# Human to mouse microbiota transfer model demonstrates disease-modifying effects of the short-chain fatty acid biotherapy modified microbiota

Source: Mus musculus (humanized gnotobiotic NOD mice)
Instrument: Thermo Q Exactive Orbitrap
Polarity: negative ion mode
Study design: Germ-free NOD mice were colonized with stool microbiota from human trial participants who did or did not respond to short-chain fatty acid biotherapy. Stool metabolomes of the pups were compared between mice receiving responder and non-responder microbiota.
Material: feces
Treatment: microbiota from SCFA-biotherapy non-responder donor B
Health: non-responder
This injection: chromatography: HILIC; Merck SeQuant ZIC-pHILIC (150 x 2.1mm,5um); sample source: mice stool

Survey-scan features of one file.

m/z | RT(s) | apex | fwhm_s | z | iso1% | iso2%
279.2325 | 204 | 2.4e9 | 58 | - | - | -
281.2482 | 204 | 1.3e9 | 61 | 1 | 20 | -
269.2485 | 204 | 1.6e7 | 50 | 1 | 27 | -
307.2642 | 205 | 9.6e6 | 20 | - | - | -
211.1336 | 205 | 6.5e6 | 62 | - | - | -
557.4560 | 205 | 6.3e6 | 12 | - | - | -
256.2360 | 206 | 1.0e8 | 56 | - | - | -
284.2675 | 206 | 2.3e7 | 57 | - | - | -
254.2204 | 206 | 2.0e7 | 24 | - | - | -
635.5232 | 206 | 9.2e6 | 42 | - | - | -
306.2515 | 206 | 7.1e6 | 22 | - | - | -
493.2936 | 206 | 6.8e6 | 23 | - | - | -
295.2639 | 206 | 5.7e6 | 22 | - | - | -
281.1902 | 206 | 4.4e6 | 6 | - | - | -
327.2129 | 206 | 4.4e6 | 5 | - | - | -
280.2359 | 207 | 4.8e8 | 58 | - | - | -
559.4718 | 207 | 2.2e7 | 17 | 1 | 36 | -
279.2646 | 207 | 1.6e7 | 37 | - | - | -
294.2157 | 207 | 4.4e6 | 18 | - | - | -
563.5018 | 208 | 9.7e6 | 26 | 1 | 47 | -
302.2201 | 208 | 9.1e6 | 19 | - | - | -
537.4866 | 208 | 6.0e6 | 16 | - | - | -
277.2169 | 209 | 2.8e8 | 50 | 1 | 21 | -
535.4718 | 209 | 8.4e6 | 19 | - | - | -
187.0973 | 209 | 6.1e6 | 26 | - | - | -
255.2326 | 210 | 5.2e8 | 59 | - | - | -
241.2169 | 210 | 2.4e8 | 35 | 1 | 17 | -
562.4906 | 210 | 9.2e6 | 19 | - | - | -
633.5083 | 210 | 7.9e6 | 43 | - | - | -
285.2430 | 210 | 4.5e6 | 18 | - | - | -
265.2168 | 210 | 4.5e6 | 12 | - | - | -
521.4565 | 210 | 3.8e6 | 10 | - | - | -
239.2015 | 210 | 3.8e6 | 19 | - | - | -
253.2169 | 210 | 1.1e8 | 28 | - | - | -
267.2326 | 210 | 2.1e7 | 45 | - | - | -
293.2117 | 210 | 1.8e7 | 22 | - | - | -
296.2310 | 210 | 9.5e6 | 20 | - | - | -
299.2589 | 211 | 7.3e7 | 26 | 1 | 23 | -
257.2389 | 211 | 9.2e6 | 31 | - | - | -
309.2068 | 211 | 6.6e6 | 30 | - | - | -
483.2722 | 211 | 6.5e6 | 36 | - | - | -
251.2015 | 211 | 4.2e6 | 24 | - | - | -
477.3034 | 211 | 4.1e6 | 9 | - | - | -
445.3314 | 211 | 3.6e6 | 21 | - | - | -
297.2430 | 212 | 8.9e7 | 19 | 1 | 23 | -
227.2013 | 212 | 5.5e7 | 18 | 1 | 15 | -
353.2691 | 212 | 6.7e6 | 69 | - | - | -
343.2274 | 212 | 5.6e6 | 22 | - | - | -
254.1250 | 212 | 5.1e6 | 11 | - | - | -
295.2275 | 213 | 4.4e7 | 25 | - | - | -
369.2641 | 213 | 3.8e6 | 33 | - | - | -
634.5119 | 213 | 3.8e6 | 38 | - | - | -
359.2219 | 213 | 3.4e6 | 14 | - | - | -
199.1700 | 214 | 1.5e7 | 14 | - | - | -
486.2592 | 214 | 4.3e6 | 28 | - | - | -
557.4558 | 214 | 3.6e6 | 16 | - | - | -
279.2918 | 215 | 9.2e6 | 5 | - | - | -
469.2561 | 215 | 6.7e6 | 17 | - | - | -
261.1779 | 215 | 4.9e6 | 6 | - | - | -
471.7526 | 215 | 4.3e6 | 13 | - | - | -
279.1816 | 216 | 1.3e7 | 7 | - | - | -
279.2071 | 216 | 1.2e7 | 44 | - | - | -
281.1969 | 216 | 7.7e6 | 14 | - | - | -
213.1857 | 216 | 4.8e6 | 14 | - | - | -
243.2231 | 216 | 4.5e6 | 15 | - | - | -
281.2902 | 216 | 4.1e6 | 5 | - | - | -
271.2277 | 217 | 1.2e7 | 16 | - | - | -
509.2877 | 217 | 4.0e6 | 29 | - | - | -
269.2118 | 217 | 3.8e6 | 22 | - | - | -
289.1276 | 218 | 1.5e7 | 15 | - | - | -
281.2806 | 218 | 7.8e6 | 42 | - | - | -
293.1763 | 218 | 4.6e6 | 16 | - | - | -
311.2223 | 219 | 1.5e7 | 64 | - | - | -
279.2584 | 219 | 6.5e6 | 10 | - | - | -
486.2238 | 219 | 4.4e6 | 14 | - | - | -
489.2784 | 219 | 4.2e6 | 28 | - | - | -
483.3104 | 220 | 1.3e7 | 52 | - | - | -
281.6317 | 220 | 7.9e6 | 14 | - | - | -
281.2156 | 220 | 7.8e6 | 13 | - | - | -
226.1118 | 220 | 5.0e6 | 16 | - | - | -
313.2381 | 221 | 7.2e7 | 16 | 1 | 21 | -
255.1328 | 221 | 1.1e7 | 19 | - | - | -
289.6296 | 221 | 6.3e6 | 19 | - | - | -
311.2950 | 221 | 4.1e6 | 21 | - | - | -
281.1302 | 223 | 2.0e7 | 19 | - | - | -
312.2275 | 223 | 4.7e6 | 26 | - | - | -
583.2763 | 224 | 5.0e6 | 32 | - | - | -
316.2571 | 224 | 4.2e6 | 15 | - | - | -
488.2752 | 225 | 9.7e6 | 22 | - | - | -
636.5269 | 226 | 3.5e6 | 34 | - | - | -
315.2541 | 227 | 1.9e7 | 19 | - | - | -
279.2829 | 227 | 1.1e7 | 11 | - | - | -
279.1733 | 227 | 7.1e6 | 7 | - | - | -
281.2990 | 227 | 6.2e6 | 5 | - | - | -
305.1754 | 227 | 3.8e6 | 14 | - | - | -
580.3260 | 227 | 3.7e6 | 51 | - | - | -
255.6343 | 228 | 4.3e6 | 18 | - | - | -
324.2176 | 229 | 3.4e6 | 12 | - | - | -
349.6923 | 229 | 5.1e6 | 19 | - | - | -
247.1621 | 229 | 4.3e6 | 19 | - | - | -
322.2432 | 229 | 3.9e6 | 7 | 2 | 66 | -
485.3263 | 230 | 1.6e7 | 59 | - | - | -
359.1894 | 230 | 8.6e6 | 19 | - | - | -
531.2979 | 230 | 6.0e6 | 15 | - | - | -
433.3316 | 230 | 4.2e6 | 23 | - | - | -
496.2679 | 230 | 3.6e6 | 34 | - | - | -
281.1977 | 231 | 4.3e6 | 9 | - | - | -
179.0910 | 232 | 1.1e7 | 23 | - | - | -
279.2903 | 232 | 5.2e6 | 13 | - | - | -
157.1231 | 233 | 2.0e7 | 11 | 1 | 14 | -
471.3468 | 233 | 5.5e6 | 70 | - | - | -
482.2519 | 233 | 5.3e6 | 54 | - | - | -
476.2768 | 233 | 4.3e6 | 45 | - | - | -
279.2834 | 234 | 6.4e6 | 6 | - | - | -
281.2995 | 234 | 3.4e6 | 10 | - | - | -
269.1755 | 236 | 3.5e6 | 17 | - | - | -
281.2064 | 237 | 4.4e6 | 21 | - | - | -
233.1014 | 237 | 3.3e6 | 5 | - | - | -
279.2581 | 238 | 7.5e6 | 11 | - | - | -
484.3141 | 238 | 4.7e6 | 30 | - | - | -
556.3244 | 240 | 5.1e6 | 33 | - | - | -
155.1075 | 241 | 6.8e6 | 23 | - | - | -
287.2226 | 241 | 4.8e6 | 17 | - | - | -
565.2826 | 242 | 7.6e6 | 42 | 1 | 33 | -
375.1835 | 242 | 5.2e6 | 24 | - | - | -
282.1381 | 243 | 5.0e7 | 53 | 2 | 38 | -
297.1128 | 244 | 1.4e7 | 49 | 1 | 23 | -
187.0883 | 244 | 6.4e6 | 15 | - | - | -
331.2482 | 245 | 9.1e6 | 17 | - | - | -
329.2319 | 246 | 2.4e7 | 20 | - | - | -
290.6372 | 246 | 8.4e6 | 49 | - | - | -
264.1377 | 247 | 3.4e6 | 41 | - | - | -
452.2776 | 250 | 2.8e7 | 48 | - | - | -
403.2694 | 251 | 1.3e7 | 16 | 1 | 22 | -
488.3453 | 251 | 8.9e6 | 40 | - | - | -
449.3260 | 251 | 3.6e6 | 44 | - | - | -
339.1557 | 252 | 2.3e7 | 35 | 1 | 19 | -
393.2268 | 252 | 5.9e6 | 38 | - | - | -
369.2276 | 252 | 3.6e6 | 46 | - | - | -
581.2781 | 252 | 3.4e6 | 24 | - | - | -
281.2985 | 253 | 3.8e6 | 13 | - | - | -
297.1710 | 254 | 1.8e7 | 36 | 2 | 35 | -
486.3299 | 254 | 5.4e6 | 62 | - | - | -
424.2464 | 255 | 8.4e6 | 33 | - | - | -
595.3490 | 255 | 4.9e6 | 33 | - | - | -
438.2618 | 256 | 4.2e7 | 42 | - | - | -
453.2819 | 256 | 7.2e6 | 46 | - | - | -
373.2588 | 256 | 3.5e6 | 35 | - | - | -
263.1300 | 257 | 6.6e6 | 54 | - | - | -
458.3713 | 258 | 1.1e7 | 59 | - | - | -
279.1722 | 260 | 3.7e6 | 9 | - | - | -
279.2900 | 261 | 4.4e6 | 5 | - | - | -
489.3544 | 261 | 3.4e6 | 40 | - | - | -
457.3680 | 262 | 3.3e7 | 61 | - | - | -
439.2652 | 262 | 1.0e7 | 39 | - | - | -
296.1634 | 263 | 3.8e6 | 20 | - | - | -
391.2858 | 264 | 9.1e6 | 31 | - | - | -
605.4049 | 266 | 5.8e6 | 30 | - | - | -
279.2073 | 266 | 5.7e6 | 15 | - | - | -
279.1817 | 266 | 4.3e6 | 19 | - | - | -
290.1356 | 267 | 2.2e7 | 53 | - | - | -
243.1709 | 267 | 6.6e6 | 11 | - | - | -
299.0560 | 268 | 4.2e6 | 20 | - | - | -
241.0869 | 269 | 8.6e6 | 23 | 1 | 24 | -
281.2159 | 269 | 3.7e6 | 13 | - | - | -
473.3623 | 270 | 9.2e6 | 42 | 1 | 42 | -
239.1287 | 270 | 6.4e6 | 9 | - | - | -
251.0560 | 275 | 6.4e6 | 10 | - | - | -
487.3419 | 276 | 2.4e7 | 44 | - | - | -
619.2973 | 276 | 6.0e6 | 22 | 1 | 58 | -
405.2641 | 276 | 1.9e7 | 48 | 1 | 29 | -
330.2360 | 276 | 3.8e6 | 23 | - | - | -
456.7383 | 276 | 3.7e6 | 11 | - | - | -
445.1993 | 276 | 3.5e6 | 24 | - | - | -
182.0458 | 276 | 3.4e6 | 7 | - | - | -
514.2835 | 277 | 1.2e7 | 45 | 1 | 38 | -
517.3165 | 277 | 5.9e6 | 55 | - | - | -
503.3357 | 277 | 5.6e6 | 58 | - | - | -
573.2715 | 277 | 4.5e6 | 13 | - | - | -
399.1923 | 277 | 4.3e6 | 6 | - | - | -
112.9855 | 278 | 3.1e7 | 5 | - | - | -
409.2852 | 278 | 8.6e6 | 13 | - | - | -
229.1554 | 278 | 4.7e6 | 8 | - | - | -
471.2410 | 279 | 2.2e7 | 21 | 2 | 52 | -
456.2346 | 279 | 5.8e6 | 14 | - | - | -
654.2973 | 279 | 3.5e6 | 10 | - | - | -
943.4894 | 280 | 6.8e6 | 6 | 1 | 41 | -
349.1404 | 280 | 3.6e6 | 9 | - | - | -
450.2960 | 280 | 3.4e6 | 5 | - | - | -
407.2797 | 281 | 2.0e8 | 12 | 1 | 27 | -
491.2855 | 281 | 1.6e7 | 6 | 1 | 30 | -
409.2224 | 281 | 1.2e7 | 25 | 1 | 32 | -
214.6097 | 281 | 6.6e6 | 6 | 2 | 21 | -
228.6343 | 281 | 6.4e6 | 5 | - | - | -
128.0351 | 281 | 6.4e6 | 5 | - | - | -
385.2227 | 281 | 6.2e6 | 9 | 1 | 21 | -
411.2380 | 281 | 6.2e6 | 22 | 1 | 29 | -
367.2121 | 281 | 6.0e6 | 16 | 1 | 20 | -
227.1287 | 281 | 5.9e6 | 8 | - | - | -
653.3389 | 281 | 5.1e6 | 6 | - | - | -
565.3220 | 281 | 4.2e6 | 5 | - | - | -
601.2878 | 281 | 4.1e6 | 7 | - | - | -
353.1969 | 281 | 4.0e6 | 6 | - | - | -
225.1132 | 281 | 3.7e6 | 8 | - | - | -
357.1911 | 281 | 3.6e6 | 9 | - | - | -
373.1685 | 281 | 3.6e6 | 6 | - | - | -
430.2254 | 281 | 3.5e6 | 8 | - | - | -
347.2436 | 281 | 3.5e6 | 6 | - | - | -
283.1460 | 282 | 2.6e8 | 12 | 2 | 35 | -
249.1495 | 282 | 8.3e7 | 20 | 2 | 30 | -
250.1574 | 282 | 7.9e7 | 6 | 2 | 34 | -
196.0938 | 282 | 5.0e7 | 6 | 2 | 22 | -
343.2122 | 282 | 4.5e7 | 6 | 1 | 25 | -
567.2990 | 282 | 3.7e7 | 8 | 1 | 32 | 11
257.1471 | 282 | 3.6e7 | 5 | 2 | 30 | -
393.1949 | 282 | 2.3e7 | 7 | 1 | 21 | -
345.2282 | 282 | 2.0e7 | 7 | 1 | 19 | -
204.0912 | 282 | 1.9e7 | 5 | 2 | 22 | -
423.2747 | 282 | 1.8e7 | 8 | 1 | 30 | -
499.3058 | 282 | 1.6e7 | 37 | 1 | 38 | -
234.1094 | 282 | 1.5e7 | 8 | 2 | 27 | -
195.0852 | 282 | 1.4e7 | 6 | 2 | 17 | -
210.1260 | 282 | 1.4e7 | 5 | 2 | 22 | -
171.1025 | 282 | 1.4e7 | 9 | - | - | -
458.2757 | 282 | 1.3e7 | 5 | 1 | 36 | -
327.2165 | 282 | 9.9e6 | 13 | 1 | 24 | -
427.2338 | 282 | 9.9e6 | 6 | 1 | 31 | -
273.1707 | 282 | 9.4e6 | 7 | - | - | -
432.2422 | 282 | 7.7e6 | 4 | 1 | 22 | -
359.2073 | 282 | 7.6e6 | 7 | - | - | -
637.3077 | 282 | 7.6e6 | 6 | 1 | 42 | -
194.0779 | 282 | 7.5e6 | 8 | 2 | 20 | -
300.1403 | 282 | 7.4e6 | 7 | 2 | 34 | -
421.2589 | 282 | 7.3e6 | 7 | 1 | 42 | -
186.0807 | 282 | 7.0e6 | 5 | - | - | -
203.0834 | 282 | 7.0e6 | 9 | 2 | 28 | -
466.2902 | 282 | 6.9e6 | 5 | 1 | 42 | -
383.2073 | 282 | 6.8e6 | 9 | - | - | -
258.1549 | 282 | 6.7e6 | 7 | 2 | 53 | -
552.2683 | 282 | 6.3e6 | 9 | 2 | 70 | -
515.3001 | 282 | 6.1e6 | 5 | - | - | -
235.1174 | 282 | 6.1e6 | 8 | - | - | -
305.1245 | 282 | 5.9e6 | 5 | 2 | 38 | -
402.1952 | 282 | 5.9e6 | 5 | - | - | -
341.1963 | 282 | 5.8e6 | 6 | - | - | -
215.6174 | 282 | 5.5e6 | 5 | - | - | -
241.1147 | 282 | 4.9e6 | 5 | 2 | 28 | -
162.0229 | 282 | 4.5e6 | 5 | - | - | -
301.2016 | 282 | 4.5e6 | 5 | - | - | -
401.2168 | 282 | 4.3e6 | 5 | - | - | -
423.2017 | 282 | 4.2e6 | 13 | - | - | -
264.6236 | 282 | 4.1e6 | 5 | - | - | -
429.2483 | 282 | 3.6e6 | 5 | - | - | -
315.1453 | 282 | 3.6e6 | 5 | - | - | -
341.6581 | 282 | 3.5e6 | 5 | - | - | -
232.6423 | 282 | 3.4e6 | 5 | - | - | -
227.0832 | 282 | 3.4e6 | 8 | - | - | -
233.6048 | 282 | 3.3e6 | 6 | - | - | -
501.3215 | 283 | 3.4e7 | 14 | 1 | 29 | -
242.1069 | 283 | 2.7e7 | 7 | 2 | 37 | -
273.1349 | 283 | 1.6e7 | 5 | 2 | 34 | -
409.1899 | 283 | 1.0e7 | 6 | 1 | 27 | -
243.1146 | 283 | 1.0e7 | 7 | - | - | -
547.2771 | 283 | 8.7e6 | 6 | 1 | 34 | -
391.1796 | 283 | 8.5e6 | 9 | 1 | 28 | -
200.5941 | 283 | 6.3e6 | 6 | - | - | -
407.1760 | 283 | 6.1e6 | 13 | - | - | -
291.1442 | 283 | 6.1e6 | 5 | 2 | 46 | -
323.6587 | 283 | 5.3e6 | 5 | - | - | -
485.2186 | 283 | 4.2e6 | 5 | - | - | -
260.6150 | 283 | 4.0e6 | 6 | - | - | -
389.1636 | 283 | 3.8e6 | 11 | - | - | -
324.1588 | 283 | 3.6e6 | 8 | - | - | -
150.0973 | 283 | 3.5e6 | 5 | - | - | -
197.0910 | 283 | 3.5e6 | 8 | - | - | -
244.6058 | 283 | 3.4e6 | 7 | - | - | -
172.1107 | 284 | 8.5e6 | 6 | 2 | 20 | -
340.1594 | 290 | 3.4e6 | 12 | - | - | -
250.6590 | 295 | 1.5e7 | 10 | 2 | 17 | -
248.0925 | 295 | 8.1e6 | 10 | - | - | -
243.1710 | 295 | 5.9e6 | 11 | - | - | -
305.1248 | 295 | 3.8e6 | 10 | 2 | 37 | -
407.2797 | 296 | 2.6e8 | 9 | 1 | 28 | 4
491.2854 | 296 | 1.0e7 | 10 | - | - | -
485.2192 | 296 | 4.0e6 | 8 | 1 | 40 | -
343.2123 | 297 | 4.8e7 | 6 | 1 | 21 | -
423.2748 | 297 | 3.0e7 | 8 | 1 | 34 | -
345.2283 | 297 | 2.1e7 | 6 | 1 | 22 | -
171.1025 | 297 | 1.7e7 | 7 | - | - | -
273.1348 | 297 | 1.3e7 | 6 | 2 | 31 | -
258.1548 | 297 | 1.2e7 | 7 | 2 | 30 | -
273.1706 | 297 | 1.0e7 | 6 | 1 | 15 | -
458.2756 | 297 | 8.1e6 | 7 | - | - | -
238.1079 | 297 | 7.5e6 | 11 | 1 | 13 | -
421.2593 | 297 | 7.5e6 | 10 | - | - | -
383.2074 | 297 | 7.3e6 | 7 | 1 | 34 | -
357.1916 | 297 | 5.2e6 | 8 | - | - | -
432.2414 | 297 | 4.2e6 | 7 | - | - | -
466.2913 | 297 | 4.2e6 | 5 | - | - | -
317.1965 | 297 | 3.8e6 | 8 | - | - | -
503.2503 | 297 | 3.8e6 | 8 | - | - | -
225.1137 | 297 | 3.6e6 | 9 | - | - | -
403.2318 | 297 | 3.4e6 | 7 | - | - | -
243.1147 | 298 | 2.8e7 | 12 | 2 | 33 | -
255.1236 | 298 | 2.7e7 | 10 | 1 | 17 | -
242.1070 | 298 | 2.6e7 | 9 | 2 | 31 | -
359.2070 | 298 | 1.4e7 | 7 | 1 | 17 | -
194.0781 | 298 | 1.0e7 | 7 | 2 | 24 | -
427.2334 | 298 | 9.6e6 | 7 | 1 | 31 | -
239.1288 | 298 | 8.8e6 | 8 | 1 | 11 | -
172.1108 | 298 | 8.5e6 | 6 | - | - | -
637.3088 | 298 | 8.2e6 | 8 | 1 | 41 | -
210.1260 | 298 | 7.6e6 | 7 | 2 | 34 | -
547.2771 | 298 | 6.8e6 | 7 | 1 | 37 | -
425.2177 | 298 | 6.4e6 | 7 | 1 | 29 | -
389.1634 | 298 | 6.2e6 | 7 | - | - | -
341.1964 | 298 | 6.2e6 | 6 | - | - | -
203.1287 | 298 | 5.6e6 | 8 | - | - | -
401.2176 | 298 | 4.4e6 | 7 | - | - | -
271.1548 | 298 | 3.8e6 | 8 | - | - | -
211.1340 | 298 | 3.7e6 | 7 | - | - | -
327.1809 | 298 | 3.7e6 | 7 | - | - | -
260.6151 | 298 | 3.5e6 | 5 | - | - | -
323.6591 | 298 | 3.5e6 | 7 | - | - | -
349.1408 | 299 | 7.4e6 | 8 | 1 | 17 | -
295.1299 | 299 | 6.6e6 | 11 | - | - | -
229.1555 | 299 | 5.3e6 | 10 | - | - | -
355.1752 | 299 | 3.4e6 | 7 | - | - | -
361.2230 | 300 | 1.2e7 | 11 | 1 | 22 | -
487.2362 | 300 | 6.6e6 | 21 | 1 | 36 | -
285.1704 | 312 | 1.7e7 | 26 | 1 | 17 | -
182.0457 | 317 | 4.9e6 | 25 | 1 | 12 | -
287.1861 | 324 | 1.5e7 | 37 | 1 | 18 | 2
227.1287 | 326 | 8.5e6 | 83 | - | - | -
407.2795 | 352 | 2.9e7 | 21 | 1 | 29 | -
251.0558 | 354 | 1.2e7 | 18 | 1 | 12 | -
182.0456 | 355 | 8.9e6 | 14 | 1 | 9 | -
241.0866 | 356 | 7.2e6 | 58 | 1 | 17 | -
112.9854 | 358 | 1.1e8 | 15 | 1 | 2 | 1
271.0608 | 359 | 3.7e7 | 27 | 1 | 18 | 3
269.0453 | 362 | 1.4e7 | 32 | 1 | 19 | -
323.0767 | 363 | 6.0e6 | 80 | 1 | 18 | -
423.2745 | 363 | 4.0e6 | 20 | 1 | 29 | -
295.0819 | 363 | 3.4e6 | 25 | 1 | 15 | -
165.0554 | 363 | 4.0e6 | 20 | - | - | -
269.0664 | 364 | 3.9e7 | 45 | 1 | 14 | -
257.0816 | 364 | 4.2e6 | 42 | - | - | -
264.0874 | 371 | 8.6e6 | 33 | 1 | 14 | -
269.0455 | 450 | 8.6e6 | 14 | 1 | 20 | -
271.0609 | 450 | 2.8e7 | 12 | 1 | 17 | -
114.9361 | 451 | 4.1e6 | 12 | - | - | -
305.1245 | 452 | 2.7e7 | 7 | 2 | 31 | -
257.1474 | 452 | 9.3e6 | 7 | 2 | 37 | -
456.2356 | 452 | 4.4e6 | 6 | - | - | -
179.0347 | 454 | 7.5e6 | 9 | 1 | 9 | -
471.2410 | 455 | 1.5e7 | 12 | 2 | 54 | -
487.3417 | 455 | 8.7e6 | 7 | 1 | 29 | -
501.3214 | 455 | 8.6e6 | 12 | 1 | 37 | -
451.3282 | 455 | 8.0e6 | 7 | 1 | 28 | -
513.3283 | 455 | 6.4e6 | 8 | 1 | 36 | -
739.4955 | 455 | 4.1e6 | 8 | - | - | -
117.0556 | 456 | 2.7e7 | 9 | - | - | -
250.1573 | 456 | 2.6e7 | 11 | 2 | 26 | -
257.0817 | 456 | 1.2e7 | 10 | 1 | 14 | -
225.1605 | 456 | 9.3e6 | 6 | - | - | -
351.0387 | 456 | 4.2e6 | 12 | - | - | -
232.0282 | 457 | 9.6e7 | 8 | 1 | 10 | 5
315.1236 | 457 | 5.2e7 | 8 | 1 | 17 | -
227.1287 | 457 | 5.0e7 | 9 | 1 | 16 | -
285.1704 | 457 | 2.2e7 | 8 | - | - | -
288.0881 | 457 | 1.6e7 | 9 | 1 | 31 | -
393.0822 | 457 | 1.4e7 | 9 | 1 | 26 | -
319.0734 | 457 | 1.3e7 | 9 | - | - | -
273.0617 | 457 | 1.3e7 | 10 | - | - | -
161.0817 | 457 | 1.2e7 | 8 | - | - | -
223.0611 | 457 | 9.1e6 | 8 | - | - | -
304.0684 | 457 | 8.2e6 | 11 | - | - | -
253.0716 | 457 | 7.6e6 | 11 | - | - | -
282.0613 | 457 | 7.1e6 | 9 | - | - | -
194.0778 | 457 | 6.9e6 | 8 | - | - | -
355.1027 | 457 | 5.3e6 | 10 | - | - | -
176.0386 | 457 | 4.7e6 | 12 | - | - | -
325.1406 | 457 | 4.5e6 | 9 | - | - | -
353.0872 | 457 | 4.0e6 | 9 | - | - | -
375.1773 | 457 | 3.8e6 | 8 | - | - | -
677.4950 | 457 | 3.5e6 | 7 | 1 | 39 | -
222.5928 | 457 | 3.4e6 | 9 | - | - | -
269.0664 | 458 | 3.2e8 | 5 | 1 | 13 | -
438.2619 | 458 | 3.3e7 | 5 | 1 | 28 | -
329.1029 | 458 | 2.9e7 | 6 | 1 | 18 | -
452.2776 | 458 | 1.8e7 | 5 | 1 | 26 | -
395.0976 | 458 | 1.1e7 | 8 | 1 | 22 | -
221.0453 | 458 | 8.7e6 | 5 | - | - | -
405.2641 | 458 | 8.2e6 | 6 | - | - | -
399.1920 | 458 | 6.5e6 | 4 | - | - | -
341.0873 | 458 | 6.3e6 | 10 | - | - | -
334.0924 | 458 | 6.2e6 | 5 | - | - | -
378.1185 | 458 | 6.1e6 | 7 | - | - | -
517.3158 | 458 | 5.2e6 | 9 | - | - | -
248.0569 | 458 | 5.1e6 | 5 | - | - | -
